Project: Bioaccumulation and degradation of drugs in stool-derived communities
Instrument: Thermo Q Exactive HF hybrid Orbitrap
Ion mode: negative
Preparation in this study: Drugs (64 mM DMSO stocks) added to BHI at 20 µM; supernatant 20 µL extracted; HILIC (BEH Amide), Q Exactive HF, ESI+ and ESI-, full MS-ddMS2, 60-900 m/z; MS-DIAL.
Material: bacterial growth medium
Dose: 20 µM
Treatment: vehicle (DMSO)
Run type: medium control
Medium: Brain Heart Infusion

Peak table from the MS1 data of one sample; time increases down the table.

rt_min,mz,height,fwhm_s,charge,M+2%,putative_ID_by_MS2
3.04,232.130,1.9e6,2,1,-,
3.04,260.125,1.5e6,2,1,-,C10H18N3O5-
3.04,221.060,3.8e6,2,1,4,C7H14N2O4S [M-H]-
3.07,112.936,5.1e7,2,1,9,
3.07,96.959,4.8e7,2,1,4,
3.07,130.087,2.0e6,8,-,-,
3.08,194.927,1.2e7,2,-,-,
3.08,96.959,4.5e7,2,1,5,
3.09,91.003,3.6e6,16,-,-,
3.12,96.969,1.9e6,2,-,-,
3.13,112.985,5.2e6,2,-,-,
3.16,112.985,6.0e6,1,-,-,
3.16,96.969,2.0e6,6,-,-,
3.18,112.985,6.6e6,1,-,-,
3.19,91.003,3.8e6,16,-,-,
3.21,112.985,6.4e6,2,-,-,
3.23,130.087,2.0e6,4,-,-,
3.23,231.932,2.0e6,26,-,-,
3.23,190.928,1.7e6,37,-,-,
3.28,174.956,1.4e6,13,1,-,
3.30,96.969,1.7e6,8,-,-,
3.36,130.087,1.8e6,3,-,-,
3.41,130.087,1.7e6,1,-,-,
3.47,112.985,9.1e6,14,-,-,
3.47,91.003,3.4e6,1,-,-,
3.49,91.003,3.6e6,2,-,-,
3.51,130.087,1.9e6,7,-,-,
3.51,96.969,1.5e6,2,-,-,
3.54,112.985,9.0e6,17,-,-,
3.54,91.003,3.6e6,12,-,-,
3.55,116.928,2.2e6,8,-,-,
3.58,116.928,2.4e6,2,-,-,
3.59,130.087,2.0e6,4,-,-,
3.61,116.928,2.5e6,3,-,-,
3.66,116.928,2.2e6,4,-,-,
3.67,130.087,1.9e6,4,-,-,
3.73,130.087,1.9e6,2,-,-,
3.76,130.087,1.9e6,3,-,-,
3.76,112.985,8.9e6,2,-,-,
3.78,91.003,3.5e6,2,-,-,
3.78,116.928,2.0e6,5,-,-,
